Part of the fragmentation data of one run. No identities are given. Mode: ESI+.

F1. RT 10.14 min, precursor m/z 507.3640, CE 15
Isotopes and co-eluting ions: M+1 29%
507.365 | 999 / 463.404 | 277 / 121.065 | 124 / 486.834 | 123 / 352.313 | 102 / 161.097 | 91 / 173.157 | 91 / 125.082 | 89 / 445.281 | 80 / 486.825 | 80

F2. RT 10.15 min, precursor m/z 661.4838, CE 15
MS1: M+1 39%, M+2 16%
661.480 | 999 / 489.359 | 281 / 291.200 | 254 / 475.338 | 252 / 337.277 | 221 / 505.345 | 201 / 193.121 | 175 / 605.585 | 167 / 351.215 | 129 / 365.241 | 127

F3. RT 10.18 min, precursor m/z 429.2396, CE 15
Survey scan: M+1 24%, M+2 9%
311.294 | 999 / 393.298 | 401 / 353.162 | 366 / 414.371 | 337 / 349.223 | 285 / 234.955 | 250 / 372.098 | 250 / 319.090 | 238 / 298.185 | 227 / 116.109 | 215

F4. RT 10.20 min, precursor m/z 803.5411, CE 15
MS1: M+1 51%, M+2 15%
803.544 | 999 / 413.262 | 570 / 737.378 | 454 / 514.990 | 378 / 184.072 | 351 / 332.747 | 302 / 548.465 | 284 / 603.268 | 275 / 738.401 | 265 / 718.486 | 243

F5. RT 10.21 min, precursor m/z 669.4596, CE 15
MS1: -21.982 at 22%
669.466 | 999 / 333.204 | 232 / 335.220 | 99 / 331.188 | 87 / 389.228 | 45 / 332.192 | 33 / 457.189 | 26 / 335.209 | 22 / 317.206 | 19 / 263.237 | 17

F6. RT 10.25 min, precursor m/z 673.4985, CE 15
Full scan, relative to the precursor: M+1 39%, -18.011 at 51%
673.499 | 999 / 337.235 | 166 / 393.264 | 46 / 163.113 | 43 / 338.237 | 38 / 227.128 | 29 / 335.219 | 24 / 394.266 | 21 / 483.365 | 18 / 613.481 | 17

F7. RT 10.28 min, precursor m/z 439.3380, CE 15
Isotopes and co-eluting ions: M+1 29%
439.334 | 999 / 118.067 | 301 / 137.060 | 235 / 121.068 | 224 / 93.073 | 199 / 237.055 | 199 / 402.913 | 189 / 355.202 | 178 / 405.367 | 178 / 90.967 | 163

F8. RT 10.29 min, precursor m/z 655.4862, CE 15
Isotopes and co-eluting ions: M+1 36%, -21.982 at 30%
655.486 | 999 / 317.206 | 112 / 375.248 | 93 / 318.212 | 71 / 319.222 | 45 / 337.274 | 36 / 374.242 | 31 / 339.291 | 31 / 313.276 | 30 / 311.292 | 28

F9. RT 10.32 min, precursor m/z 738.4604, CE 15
738.460 | 999 / 679.588 | 8 / 177.161 | 8 / 89.060 | 7 / 595.774 | 7 / 476.252 | 7 / 671.475 | 7 / 467.415 | 6 / 671.003 | 6 / 678.105 | 6

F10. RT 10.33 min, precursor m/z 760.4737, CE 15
760.475 | 999 / 603.274 | 79 / 708.387 | 68 / 347.176 | 57 / 436.476 | 57 / 626.478 | 57 / 725.445 | 57 / 716.956 | 51 / 716.396 | 50 / 521.157 | 48

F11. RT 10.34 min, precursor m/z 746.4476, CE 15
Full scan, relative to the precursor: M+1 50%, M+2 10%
746.451 | 999 / 664.436 | 153 / 664.948 | 67 / 673.419 | 54 / 664.929 | 48 / 691.503 | 42 / 79.998 | 38 / 559.438 | 38 / 562.380 | 36 / 507.152 | 35

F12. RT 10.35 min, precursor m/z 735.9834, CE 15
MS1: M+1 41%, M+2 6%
735.982 | 999 / 515.213 | 847 / 694.934 | 732 / 720.399 | 642 / 278.714 | 615 / 472.181 | 589 / 651.411 | 553 / 694.418 | 508 / 591.382 | 446 / 171.119 | 437

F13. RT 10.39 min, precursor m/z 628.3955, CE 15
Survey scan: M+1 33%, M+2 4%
628.396 | 999 / 373.236 | 17 / 319.223 | 12 / 277.217 | 11 / 613.479 | 11 / 193.124 | 9 / 317.207 | 8 / 89.061 | 8 / 337.273 | 8 / 291.195 | 7

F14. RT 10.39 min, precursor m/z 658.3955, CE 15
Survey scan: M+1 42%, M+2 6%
658.394 | 999 / 561.180 | 58 / 602.295 | 54 / 607.469 | 49 / 67.056 | 46 / 228.194 | 45 / 89.062 | 42 / 209.178 | 41 / 316.256 | 41 / 641.480 | 39

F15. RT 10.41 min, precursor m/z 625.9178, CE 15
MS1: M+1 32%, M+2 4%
193.123 | 999 / 317.208 | 717 / 592.364 | 406 / 163.150 | 392 / 105.069 | 249 / 592.852 | 244 / 341.341 | 239 / 274.187 | 225 / 318.204 | 225 / 594.111 | 196

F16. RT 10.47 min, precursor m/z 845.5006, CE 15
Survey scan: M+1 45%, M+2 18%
845.500 | 999 / 591.273 | 7

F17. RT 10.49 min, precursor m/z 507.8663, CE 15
177.114 | 999 / 321.321 | 919 / 485.329 | 919 / 244.087 | 879 / 123.081 | 779 / 506.351 | 739 / 283.040 | 699 / 308.184 | 699 / 483.264 | 659 / 333.136 | 619

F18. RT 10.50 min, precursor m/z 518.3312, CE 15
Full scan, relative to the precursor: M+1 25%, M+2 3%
306.126 | 999 / 440.358 | 977 / 250.065 | 884 / 362.193 | 884 / 485.438 | 822 / 116.951 | 791 / 465.181 | 698 / 229.146 | 682 / 437.196 | 651 / 428.317 | 542

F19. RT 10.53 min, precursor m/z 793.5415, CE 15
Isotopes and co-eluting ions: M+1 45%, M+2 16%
793.542 | 999 / 794.009 | 5 / 793.601 | 5

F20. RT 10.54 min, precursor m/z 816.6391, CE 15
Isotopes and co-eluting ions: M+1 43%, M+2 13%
816.632 | 999 / 459.356 | 187 / 534.232 | 187 / 790.927 | 187 / 761.530 | 161 / 814.638 | 161 / 259.169 | 155 / 799.626 | 145 / 184.072 | 129 / 710.821 | 129

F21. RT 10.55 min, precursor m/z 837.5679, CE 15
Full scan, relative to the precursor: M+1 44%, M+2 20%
837.571 | 999 / 123.118 | 75 / 717.766 | 73 / 441.296 | 72 / 556.301 | 64 / 308.842 | 50 / 713.258 | 49 / 501.313 | 45 / 610.787 | 45 / 677.768 | 44

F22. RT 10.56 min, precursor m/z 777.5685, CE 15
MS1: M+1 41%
777.568 | 999 / 184.075 | 88 / 357.062 | 79 / 356.067 | 65 / 117.095 | 59 / 266.997 | 54 / 678.206 | 51 / 705.328 | 51 / 373.232 | 50 / 87.046 | 50

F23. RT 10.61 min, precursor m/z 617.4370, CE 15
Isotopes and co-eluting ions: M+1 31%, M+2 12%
617.436 | 999 / 561.467 | 55 / 504.310 | 51 / 304.270 | 40 / 145.102 | 40 / 149.137 | 40 / 243.214 | 37 / 495.808 | 36 / 233.196 | 32 / 262.114 | 31

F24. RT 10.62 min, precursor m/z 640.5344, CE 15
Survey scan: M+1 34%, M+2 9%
623.514 | 999 / 89.062 | 990 / 331.191 | 936 / 337.268 | 726 / 625.388 | 526 / 255.233 | 505 / 640.535 | 505 / 313.279 | 473 / 570.465 | 452 / 287.147 | 442

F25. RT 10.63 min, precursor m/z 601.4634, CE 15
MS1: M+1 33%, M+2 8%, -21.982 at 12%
601.472 | 999 / 601.460 | 969 / 321.239 | 228 / 580.795 | 56 / 383.298 | 49 / 193.125 | 43 / 307.225 | 34 / 117.093 | 33 / 386.347 | 33 / 100.953 | 32

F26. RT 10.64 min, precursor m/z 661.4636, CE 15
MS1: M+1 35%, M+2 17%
661.468 | 999 / 489.352 | 93 / 199.093 | 80 / 490.367 | 80 / 627.538 | 57 / 377.166 | 55 / 155.053 | 51 / 331.167 | 49 / 562.558 | 49 / 387.406 | 48

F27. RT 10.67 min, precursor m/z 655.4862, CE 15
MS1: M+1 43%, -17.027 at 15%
655.487 | 999 / 317.209 | 71 / 375.253 | 25 / 374.240 | 24 / 319.217 | 24 / 376.256 | 23 / 373.237 | 18 / 337.274 | 17 / 318.214 | 16 / 590.481 | 13

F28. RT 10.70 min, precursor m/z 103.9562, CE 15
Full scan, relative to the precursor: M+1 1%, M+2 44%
76.723 | 999

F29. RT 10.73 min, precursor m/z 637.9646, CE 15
173.155 | 999 / 429.284 | 647 / 485.341 | 639 / 371.246 | 569 / 503.352 | 569 / 427.302 | 528 / 637.957 | 525 / 561.978 | 500 / 369.262 | 436 / 359.264 | 430

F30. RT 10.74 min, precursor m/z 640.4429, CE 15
640.442 | 999 / 583.887 | 9 / 593.232 | 9 / 475.155 | 8 / 623.506 | 8 / 564.398 | 7 / 568.507 | 7 / 473.297 | 7 / 317.205 | 6 / 91.055 | 6

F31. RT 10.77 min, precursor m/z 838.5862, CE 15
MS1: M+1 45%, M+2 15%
227.198 | 999 / 828.595 | 880 / 838.584 | 800 / 648.476 | 634 / 551.495 | 618 / 143.107 | 557 / 255.226 | 557 / 822.599 | 544 / 701.516 | 518 / 224.209 | 505

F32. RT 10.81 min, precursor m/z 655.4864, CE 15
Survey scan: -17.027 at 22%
655.487 | 999 / 499.238 | 580 / 443.175 | 295 / 500.242 | 269 / 387.114 | 236 / 317.208 | 134 / 555.303 | 132 / 612.372 | 107 / 611.365 | 104 / 556.300 | 82

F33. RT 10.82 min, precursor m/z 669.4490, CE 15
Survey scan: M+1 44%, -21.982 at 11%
669.446 | 999 / 333.205 | 166 / 389.226 | 87 / 331.187 | 82 / 358.223 | 30 / 497.833 | 29 / 339.289 | 28 / 590.442 | 28 / 301.257 | 27 / 513.251 | 27

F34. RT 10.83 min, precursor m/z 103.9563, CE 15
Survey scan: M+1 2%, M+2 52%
72.517 | 999

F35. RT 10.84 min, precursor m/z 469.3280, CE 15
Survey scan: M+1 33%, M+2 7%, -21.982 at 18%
469.325 | 999 / 177.077 | 91 / 149.047 | 91 / 121.008 | 73 / 290.036 | 73 / 329.174 | 71 / 415.164 | 69 / 92.984 | 58 / 437.724 | 57 / 121.148 | 51

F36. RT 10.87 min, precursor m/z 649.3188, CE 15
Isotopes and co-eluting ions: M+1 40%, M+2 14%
649.319 | 999 / 552.636 | 57 / 488.180 | 48 / 534.407 | 48 / 117.090 | 45 / 338.275 | 45 / 464.141 | 43 / 532.738 | 42 / 93.072 | 39 / 614.655 | 37

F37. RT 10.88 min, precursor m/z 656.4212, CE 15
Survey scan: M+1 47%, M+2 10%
499.237 | 999 / 611.363 | 497 / 555.300 | 433 / 443.178 | 360 / 612.368 | 323 / 387.114 | 305 / 500.241 | 300 / 317.207 | 249 / 556.312 | 193 / 443.169 | 116

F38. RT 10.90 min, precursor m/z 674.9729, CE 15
633.345 | 999 / 613.481 | 370 / 584.783 | 176 / 173.152 | 154 / 634.356 | 153 / 385.310 | 140 / 666.522 | 140 / 231.197 | 135 / 521.700 | 133 / 339.288 | 127

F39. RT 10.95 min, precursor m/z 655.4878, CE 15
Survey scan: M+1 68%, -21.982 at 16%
655.488 | 999 / 317.208 | 235 / 499.240 | 117 / 373.235 | 49 / 318.213 | 37 / 443.177 | 36 / 611.364 | 25 / 500.245 | 22 / 555.302 | 21 / 319.213 | 20

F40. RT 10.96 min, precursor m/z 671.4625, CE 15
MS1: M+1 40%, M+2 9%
671.461 | 999 / 633.338 | 58 / 214.125 | 36 / 597.830 | 33 / 513.249 | 24 / 391.249 | 24 / 101.999 | 24 / 233.182 | 23 / 633.351 | 22 / 451.207 | 22

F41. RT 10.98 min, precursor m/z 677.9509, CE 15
605.377 | 999 / 661.441 | 831 / 549.313 | 716 / 493.251 | 647 / 615.493 | 598 / 437.184 | 456 / 662.441 | 335 / 661.424 | 303 / 494.253 | 290 / 677.950 | 220

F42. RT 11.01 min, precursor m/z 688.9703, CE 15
435.230 | 999 / 289.173 | 252 / 374.276 | 198 / 430.143 | 160 / 193.124 | 149 / 227.200 | 136 / 243.123 | 131 / 504.319 | 126 / 642.475 | 126 / 257.079 | 118

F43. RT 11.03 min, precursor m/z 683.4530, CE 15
683.460 | 999 / 660.959 | 69 / 398.309 | 61 / 495.402 | 56 / 495.410 | 55 / 631.432 | 52 / 661.455 | 49 / 98.982 | 47 / 429.099 | 45 / 622.445 | 40

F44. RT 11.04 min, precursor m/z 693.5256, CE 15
173.155 | 999 / 117.090 | 934 / 231.194 | 934 / 311.295 | 907 / 427.302 | 907 / 369.257 | 843 / 309.276 | 765 / 545.368 | 752 / 485.341 | 726 / 174.155 | 700

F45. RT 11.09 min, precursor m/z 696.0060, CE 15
696.007 | 999 / 59.049 | 471 / 173.155 | 464 / 670.118 | 376 / 363.170 | 352 / 307.108 | 342 / 445.311 | 314 / 587.688 | 276 / 694.504 | 271 / 503.359 | 262

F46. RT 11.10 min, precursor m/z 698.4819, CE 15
698.483 | 999 / 504.144 | 21 / 695.613 | 20 / 518.060 | 20 / 479.308 | 19 / 224.123 | 19 / 637.666 | 18 / 553.497 | 17 / 497.348 | 16 / 682.050 | 15

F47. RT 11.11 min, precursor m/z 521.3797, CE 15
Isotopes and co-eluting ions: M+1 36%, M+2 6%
521.381 | 999 / 231.736 | 716 / 372.368 | 481 / 442.452 | 443 / 480.317 | 386 / 121.066 | 320 / 377.270 | 302 / 270.247 | 273 / 420.162 | 273 / 471.418 | 264

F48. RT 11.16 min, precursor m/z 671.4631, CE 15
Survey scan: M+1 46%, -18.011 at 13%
671.464 | 999 / 495.315 | 45 / 339.290 | 27 / 397.293 | 27 / 387.213 | 26 / 446.279 | 25 / 459.496 | 25 / 325.896 | 23 / 625.388 | 23 / 385.286 | 22

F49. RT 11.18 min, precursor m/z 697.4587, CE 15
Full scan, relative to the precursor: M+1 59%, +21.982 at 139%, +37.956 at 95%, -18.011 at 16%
363.172 | 999 / 307.110 | 490 / 419.234 | 419 / 251.047 | 413 / 475.296 | 242 / 364.175 | 207 / 420.238 | 82 / 308.113 | 81 / 476.300 | 73 / 365.176 | 42

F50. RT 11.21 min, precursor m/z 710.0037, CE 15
307.110 | 999 / 363.171 | 928 / 672.863 | 762 / 419.233 | 715 / 689.490 | 661 / 251.046 | 435 / 664.446 | 390 / 520.651 | 366 / 429.282 | 360 / 648.732 | 355

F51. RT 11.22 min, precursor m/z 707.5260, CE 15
439.206 | 999 / 607.387 | 899 / 367.109 | 801 / 173.153 | 774 / 607.431 | 774 / 595.331 | 760 / 209.187 | 745 / 551.325 | 703 / 632.961 | 661 / 254.854 | 647

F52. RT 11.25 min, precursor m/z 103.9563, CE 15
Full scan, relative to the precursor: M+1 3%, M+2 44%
99.201 | 999 / 60.076 | 772

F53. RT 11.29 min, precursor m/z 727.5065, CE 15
727.506 | 999 / 419.240 | 27 / 685.452 | 23 / 183.117 | 19 / 526.373 | 19 / 580.785 | 19 / 610.524 | 17 / 680.472 | 17 / 337.997 | 16 / 712.733 | 16

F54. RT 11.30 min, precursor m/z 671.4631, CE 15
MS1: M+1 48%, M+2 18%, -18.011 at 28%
671.463 | 999 / 633.342 | 44 / 625.503 | 32 / 497.140 | 31 / 450.974 | 30 / 300.153 | 29 / 626.498 | 28 / 117.095 | 27 / 361.956 | 26 / 538.447 | 25

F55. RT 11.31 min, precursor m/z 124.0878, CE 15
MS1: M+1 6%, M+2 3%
124.087 | 999 / 91.054 | 680 / 65.914 | 275 / 105.059 | 275

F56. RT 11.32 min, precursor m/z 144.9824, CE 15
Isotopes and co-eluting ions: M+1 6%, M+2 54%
103.955 | 999 / 105.956 | 449 / 129.069 | 302 / 52.035 | 240 / 128.050 | 163 / 62.929 | 147 / 100.020 | 147

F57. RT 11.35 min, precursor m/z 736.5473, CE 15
736.539 | 999 / 633.587 | 575 / 674.500 | 382 / 197.150 | 306 / 593.315 | 274 / 610.387 | 269 / 169.876 | 253 / 95.051 | 247 / 673.498 | 226 / 717.478 | 226

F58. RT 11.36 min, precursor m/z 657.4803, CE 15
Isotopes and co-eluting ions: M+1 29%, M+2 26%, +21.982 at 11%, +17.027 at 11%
657.490 | 999 / 481.133 | 264 / 117.069 | 223 / 339.291 | 216 / 491.312 | 214 / 404.961 | 192 / 611.370 | 192 / 453.091 | 172 / 319.220 | 153 / 374.137 | 152

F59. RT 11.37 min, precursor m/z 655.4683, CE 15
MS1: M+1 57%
497.384 | 999 / 443.171 | 892 / 497.393 | 891 / 555.295 | 793 / 317.210 | 736 / 621.365 | 659 / 319.226 | 649 / 556.307 | 639 / 396.059 | 591 / 294.357 | 543

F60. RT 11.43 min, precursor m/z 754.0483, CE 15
429.282 | 999 / 754.059 | 972 / 686.931 | 934 / 632.520 | 862 / 748.156 | 838 / 81.073 | 754 / 387.884 | 694 / 428.309 | 694 / 173.156 | 644 / 694.196 | 634

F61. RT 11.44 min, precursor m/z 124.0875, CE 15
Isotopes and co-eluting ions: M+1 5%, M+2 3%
124.088 | 999 / 66.033 | 244

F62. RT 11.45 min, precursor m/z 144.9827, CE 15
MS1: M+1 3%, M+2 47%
103.956 | 999 / 105.956 | 327 / 117.057 | 199 / 121.969 | 194 / 133.063 | 194 / 117.066 | 116 / 142.063 | 112 / 92.060 | 92 / 64.929 | 75

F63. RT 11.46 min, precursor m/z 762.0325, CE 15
717.555 | 999 / 593.344 | 950 / 762.033 | 886 / 401.985 | 838 / 753.518 | 806 / 595.435 | 789 / 251.158 | 774 / 153.050 | 741 / 177.079 | 709 / 325.267 | 693

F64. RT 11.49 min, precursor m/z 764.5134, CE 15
764.512 | 999 / 153.052 | 80 / 579.224 | 66 / 681.351 | 61 / 609.554 | 59 / 653.953 | 57 / 457.185 | 52 / 398.092 | 48 / 224.854 | 46 / 267.267 | 45

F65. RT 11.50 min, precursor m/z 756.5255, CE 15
756.525 | 999 / 525.349 | 53 / 505.383 | 47 / 631.501 | 35 / 599.427 | 33 / 341.016 | 33 / 728.810 | 33 / 89.062 | 32 / 734.769 | 32 / 691.508 | 30

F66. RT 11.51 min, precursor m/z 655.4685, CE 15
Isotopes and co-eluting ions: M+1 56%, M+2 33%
655.473 | 999 / 655.459 | 524 / 499.237 | 490 / 155.844 | 480 / 319.222 | 304 / 384.813 | 300 / 269.212 | 285 / 313.279 | 252 / 400.285 | 243 / 568.467 | 243

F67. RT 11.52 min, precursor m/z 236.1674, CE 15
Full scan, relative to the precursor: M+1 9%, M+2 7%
207.067 | 999 / 153.071 | 546 / 165.071 | 519 / 208.033 | 519 / 178.137 | 386 / 183.120 | 373 / 194.167 | 360 / 207.094 | 360 / 222.125 | 346 / 184.088 | 306

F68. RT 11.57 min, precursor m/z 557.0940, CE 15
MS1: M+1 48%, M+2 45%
557.088 | 999 / 173.092 | 332 / 434.266 | 255 / 539.494 | 230 / 541.326 | 217 / 79.054 | 216 / 447.422 | 211 / 555.415 | 211 / 301.214 | 204 / 88.959 | 197

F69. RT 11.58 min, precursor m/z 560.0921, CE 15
176.107 | 999 / 518.195 | 709 / 517.296 | 628 / 226.023 | 596 / 327.163 | 532 / 276.820 | 500 / 122.929 | 467 / 200.764 | 467 / 400.125 | 435 / 152.897 | 419

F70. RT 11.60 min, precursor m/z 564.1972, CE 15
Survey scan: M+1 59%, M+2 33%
122.926 | 999 / 470.821 | 810 / 504.130 | 792 / 479.730 | 758 / 555.951 | 740 / 270.240 | 586 / 298.273 | 586 / 295.190 | 517 / 495.139 | 517 / 410.468 | 465

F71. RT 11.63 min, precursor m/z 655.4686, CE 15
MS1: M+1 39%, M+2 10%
655.466 | 999 / 319.223 | 753 / 296.265 | 742 / 155.855 | 465 / 381.250 | 465 / 495.433 | 446 / 559.401 | 436 / 500.237 | 426 / 503.353 | 416 / 597.531 | 386

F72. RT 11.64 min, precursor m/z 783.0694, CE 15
783.070 | 999 / 601.426 | 833 / 429.278 | 721 / 683.476 | 666 / 166.065 | 555 / 761.887 | 511 / 713.264 | 500 / 656.093 | 466 / 631.162 | 455 / 671.272 | 444

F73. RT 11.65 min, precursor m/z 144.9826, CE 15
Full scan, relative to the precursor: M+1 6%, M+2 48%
103.958 | 999 / 105.948 | 405 / 105.955 | 394 / 121.085 | 296 / 143.076 | 258 / 90.032 | 198 / 115.055 | 160 / 82.910 | 144 / 108.070 | 126

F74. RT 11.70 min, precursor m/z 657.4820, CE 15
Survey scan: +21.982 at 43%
443.182 | 999 / 657.483 | 909 / 319.226 | 734 / 495.444 | 628 / 475.304 | 566 / 314.281 | 451 / 633.309 | 442 / 95.084 | 398 / 378.383 | 389 / 89.062 | 336

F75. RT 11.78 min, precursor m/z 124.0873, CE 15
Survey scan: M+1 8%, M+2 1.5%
69.046 | 999 / 124.085 | 685 / 121.339 | 428

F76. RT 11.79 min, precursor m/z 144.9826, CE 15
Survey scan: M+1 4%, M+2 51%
105.955 | 999 / 103.957 | 684 / 118.066 | 428 / 128.040 | 273 / 106.956 | 235 / 108.996 | 178 / 103.953 | 167 / 117.059 | 166

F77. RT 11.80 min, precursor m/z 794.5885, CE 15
794.591 | 999 / 311.920 | 500 / 184.076 | 413 / 185.076 | 384 / 125.000 | 305 / 710.850 | 294 / 86.097 | 263 / 495.421 | 242 / 523.362 | 237 / 599.390 | 231

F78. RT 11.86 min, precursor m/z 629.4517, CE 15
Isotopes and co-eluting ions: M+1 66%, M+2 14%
629.445 | 999 / 527.073 | 661 / 295.166 | 607 / 423.251 | 594 / 233.232 | 540 / 604.464 | 513 / 312.855 | 500 / 353.230 | 486 / 211.259 | 459 / 362.218 | 446

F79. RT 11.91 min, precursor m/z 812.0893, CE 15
255.227 | 999 / 755.490 | 933 / 812.096 | 778 / 283.266 | 771 / 506.797 | 618 / 302.195 | 514 / 810.580 | 466 / 701.755 | 457 / 760.607 | 457 / 329.230 | 428

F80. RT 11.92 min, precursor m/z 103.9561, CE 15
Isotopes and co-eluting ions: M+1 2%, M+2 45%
92.250 | 999 / 66.705 | 749

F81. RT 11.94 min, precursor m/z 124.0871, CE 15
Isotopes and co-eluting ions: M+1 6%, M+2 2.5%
124.086 | 999 / 65.991 | 500 / 117.803 | 478 / 117.431 | 423 / 109.719 | 346 / 56.378 | 288 / 106.836 | 288

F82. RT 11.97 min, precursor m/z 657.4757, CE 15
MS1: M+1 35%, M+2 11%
657.473 | 999 / 373.243 | 208 / 496.450 | 194 / 323.860 | 191 / 294.056 | 147 / 556.303 | 144 / 626.730 | 144 / 374.239 | 137 / 483.243 | 137 / 311.785 | 134

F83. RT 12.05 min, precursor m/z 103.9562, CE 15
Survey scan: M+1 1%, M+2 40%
61.401 | 999 / 54.175 | 717 / 83.530 | 480

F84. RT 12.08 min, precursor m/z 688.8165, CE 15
519.294 | 999 / 311.254 | 978 / 485.220 | 935 / 93.070 | 888 / 504.377 | 850 / 221.084 | 808 / 673.494 | 786 / 531.402 | 723 / 555.399 | 723 / 361.315 | 553

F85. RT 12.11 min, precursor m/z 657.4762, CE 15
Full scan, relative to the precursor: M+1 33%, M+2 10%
657.478 | 999 / 657.467 | 664 / 363.296 | 407 / 611.345 | 393 / 337.267 | 387 / 623.528 | 387 / 329.052 | 345 / 395.660 | 345 / 95.084 | 311 / 444.182 | 304

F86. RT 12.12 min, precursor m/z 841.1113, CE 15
561.218 | 999 / 344.215 | 959 / 841.111 | 943 / 629.461 | 786 / 545.360 | 773 / 161.130 | 759 / 709.407 | 573 / 773.592 | 573 / 774.402 | 533 / 58.003 | 493

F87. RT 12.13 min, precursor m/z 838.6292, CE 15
838.629 | 999 / 173.153 | 768 / 138.828 | 476 / 300.820 | 476 / 816.487 | 432 / 484.940 | 400 / 757.456 | 389 / 776.565 | 389 / 554.433 | 379 / 426.072 | 335

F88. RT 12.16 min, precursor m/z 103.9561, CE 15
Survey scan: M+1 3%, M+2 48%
57.006 | 999 / 87.896 | 757 / 62.582 | 696 / 58.383 | 605 / 51.694 | 424

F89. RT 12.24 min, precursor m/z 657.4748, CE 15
392.061 | 999 / 653.561 | 865 / 657.480 | 822 / 509.450 | 793 / 197.883 | 443 / 591.377 | 443 / 127.138 | 433 / 251.091 | 422 / 428.789 | 402 / 499.242 | 391

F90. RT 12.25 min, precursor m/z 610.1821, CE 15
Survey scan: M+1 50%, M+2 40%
355.070 | 999 / 266.999 | 687 / 281.051 | 524 / 221.085 | 475 / 356.070 | 387 / 357.067 | 247 / 400.985 | 239 / 267.999 | 227 / 147.066 | 198 / 73.047 | 149

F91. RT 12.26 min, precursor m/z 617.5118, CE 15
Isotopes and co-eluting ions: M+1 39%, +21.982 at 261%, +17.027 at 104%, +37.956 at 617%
617.518 | 999 / 270.993 | 538 / 359.354 | 465 / 271.246 | 385 / 617.504 | 372 / 171.119 | 352 / 189.160 | 325 / 357.066 | 319 / 281.242 | 292 / 221.089 | 286

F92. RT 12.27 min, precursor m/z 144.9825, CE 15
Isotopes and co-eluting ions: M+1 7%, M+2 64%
128.017 | 999 / 105.953 | 947 / 132.081 | 922 / 105.073 | 897 / 119.083 | 589 / 91.116 | 563 / 130.066 | 512 / 139.144 | 487 / 103.955 | 461 / 69.071 | 384

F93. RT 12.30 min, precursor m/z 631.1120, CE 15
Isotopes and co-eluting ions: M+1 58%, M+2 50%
631.112 | 999 / 337.272 | 558 / 599.498 | 250 / 617.510 | 104 / 599.516 | 95 / 255.235 | 89 / 135.116 | 88 / 263.239 | 67 / 180.068 | 57 / 268.043 | 56

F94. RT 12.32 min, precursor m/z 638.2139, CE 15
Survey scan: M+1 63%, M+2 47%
359.258 | 999 / 360.265 | 671 / 337.272 | 646 / 283.264 | 442 / 340.291 | 320 / 437.272 | 280 / 554.998 | 259 / 609.224 | 254 / 552.995 | 249 / 361.275 | 239

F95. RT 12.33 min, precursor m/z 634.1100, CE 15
337.273 | 999 / 599.501 | 306 / 338.277 | 197 / 255.233 | 118 / 617.510 | 98 / 600.506 | 69 / 81.072 | 53 / 95.087 | 49 / 339.293 | 47 / 339.283 | 46

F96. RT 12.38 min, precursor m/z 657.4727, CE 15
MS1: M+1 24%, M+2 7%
657.464 | 999 / 337.269 | 520 / 556.303 | 397 / 281.249 | 376 / 199.097 | 349 / 625.514 | 349 / 381.172 | 342 / 375.238 | 327 / 311.810 | 297 / 440.344 | 275

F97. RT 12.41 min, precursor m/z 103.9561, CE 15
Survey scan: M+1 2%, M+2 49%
76.290 | 999

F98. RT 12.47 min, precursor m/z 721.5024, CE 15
663.459 | 999 / 439.205 | 750 / 495.269 | 739 / 495.259 | 584 / 327.078 | 307 / 551.330 | 297 / 496.278 | 268 / 717.512 | 233 / 409.269 | 227 / 233.807 | 221

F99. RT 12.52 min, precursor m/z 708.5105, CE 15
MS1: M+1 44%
495.265 | 999 / 663.451 | 765 / 607.390 | 560 / 551.327 | 557 / 439.203 | 452 / 664.455 | 398 / 496.268 | 326 / 608.393 | 244 / 383.140 | 211 / 552.330 | 197

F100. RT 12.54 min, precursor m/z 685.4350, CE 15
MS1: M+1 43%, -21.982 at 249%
685.434 | 999

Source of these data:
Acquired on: Waters SYNAPT G2-S
